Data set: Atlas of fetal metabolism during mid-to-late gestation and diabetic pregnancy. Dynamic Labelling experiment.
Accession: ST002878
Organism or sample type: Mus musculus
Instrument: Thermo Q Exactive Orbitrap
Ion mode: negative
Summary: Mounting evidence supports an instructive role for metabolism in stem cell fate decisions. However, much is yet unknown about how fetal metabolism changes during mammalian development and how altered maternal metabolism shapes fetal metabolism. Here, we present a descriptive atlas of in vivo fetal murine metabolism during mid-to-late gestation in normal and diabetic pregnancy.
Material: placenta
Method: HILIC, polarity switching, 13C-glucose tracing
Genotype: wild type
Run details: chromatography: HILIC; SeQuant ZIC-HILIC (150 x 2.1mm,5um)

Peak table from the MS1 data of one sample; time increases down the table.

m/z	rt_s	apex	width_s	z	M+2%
747.0678	629	5.4e4	13	-	-
297.0818	629	5.3e4	17	-	-
851.0445	629	5.2e4	17	-	-
296.0626	629	5.2e4	13	-	-
988.1852	629	3.7e4	13	-	-
920.1977	629	3.5e4	13	-	-
769.0516	629	3.1e4	13	-	-
831.0586	629	2.7e4	13	-	-
110.0709	629	2.1e4	832	-	-
70.3472	629	2.1e4	17	-	-
693.0992	629	2.0e4	13	-	-
164.0704	629	1.9e4	71	-	-
169.0857	629	1.7e4	228	-	-
117.0655	629	1.6e4	313	-	-
114.9567	629	1.5e4	80	-	-
199.1327	629	1.4e4	316	-	-
126.0545	629	1.4e4	20	-	-
545.1710	629	1.2e4	20	-	-
124.0059	632	1.3e5	20	-	-
402.9936	632	1.1e5	20	-	-
667.0629	632	9.4e4	17	1	56
243.0613	632	5.0e4	17	-	-
815.0772	632	3.8e4	17	-	-
476.0696	632	3.7e4	17	-	-
793.0947	632	3.6e4	17	-	-
844.2126	632	2.8e4	17	-	-
715.1167	632	2.6e4	13	-	-
942.1805	632	2.6e4	13	-	-
611.0606	632	1.8e4	20	-	-
237.0983	632	1.6e4	13	-	-
171.0762	632	1.6e4	303	-	-
542.9266	632	1.5e4	13	-	-
205.1586	632	1.4e4	126	-	-
82.0284	632	1.3e4	34	-	-
229.0455	635	1.8e5	17	-	-
677.0883	635	1.6e5	24	1	-
504.9417	635	1.4e5	20	-	-
395.0864	635	8.1e4	17	-	-
275.0166	635	7.3e4	17	-	-
671.0801	635	6.7e4	20	-	-
478.0859	635	6.3e4	13	-	-
693.0627	635	4.1e4	17	-	-
113.0341	635	3.8e4	20	-	-
254.9903	635	3.0e4	13	-	-
797.0418	635	2.7e4	20	-	-
105.9345	635	2.2e4	47	-	-
185.0556	635	1.9e4	13	-	-
155.0699	635	1.5e4	299	-	-
138.0546	635	1.3e4	324	-	-
185.1170	635	1.3e4	41	-	-
149.0594	635	1.3e4	276	-	-
128.0703	639	6.7e4	17	-	-
187.1441	639	5.1e4	13	-	-
526.9232	639	3.9e4	17	-	-
194.9454	639	2.3e4	30	-	-
236.9018	639	1.2e4	30	-	-
336.0149	642	1.4e5	17	-	-
131.0246	642	1.0e5	23	-	-
88.0106	642	9.6e4	13	-	-
463.9974	642	8.6e4	13	-	-
86.0314	642	7.9e4	23	-	-
176.0178	642	5.1e4	23	-	-
118.9501	642	4.9e4	77	-	-
293.0442	642	4.5e4	20	-	-
357.9968	642	4.5e4	13	-	-
216.9274	642	2.9e4	93	-	-
773.1955	642	2.9e4	17	-	-
87.0348	642	2.7e4	20	-	-
234.9824	645	1.6e5	17	1	22
191.0275	645	1.5e5	26	1	16
191.0113	645	1.5e5	20	-	-
147.0285	645	1.3e5	33	-	-
625.1840	645	8.6e4	13	-	-
191.0301	645	5.8e4	26	-	-
662.1199	645	5.6e4	17	-	-
332.9594	645	5.3e4	17	-	-
319.5652	645	4.9e4	17	-	-
169.0103	645	4.4e4	17	-	-
290.9666	645	4.0e4	13	-	-
191.0044	645	2.9e4	23	-	-
230.9855	645	2.8e4	20	-	-
89.0140	645	2.7e4	23	-	-
296.0031	645	2.6e4	23	-	-
191.0326	645	2.5e4	23	-	-
218.9096	645	1.8e4	64	-	-
177.0213	645	1.8e4	17	-	-
263.0407	645	1.6e4	43	-	-
621.0359	645	1.3e4	13	-	-
293.9963	649	1.8e5	26	-	-
213.0005	649	1.8e5	17	1	21
371.9730	649	8.3e4	23	-	-
130.9972	649	7.3e4	23	-	-
217.0152	649	4.9e4	17	-	-
310.9774	649	4.5e4	17	-	-
189.1234	649	4.4e4	20	-	-
115.0207	649	4.3e4	23	-	-
148.0318	649	3.8e4	20	-	-
450.9465	649	3.7e4	23	-	-
274.9754	649	3.3e4	13	-	-
375.9789	649	3.2e4	20	-	-
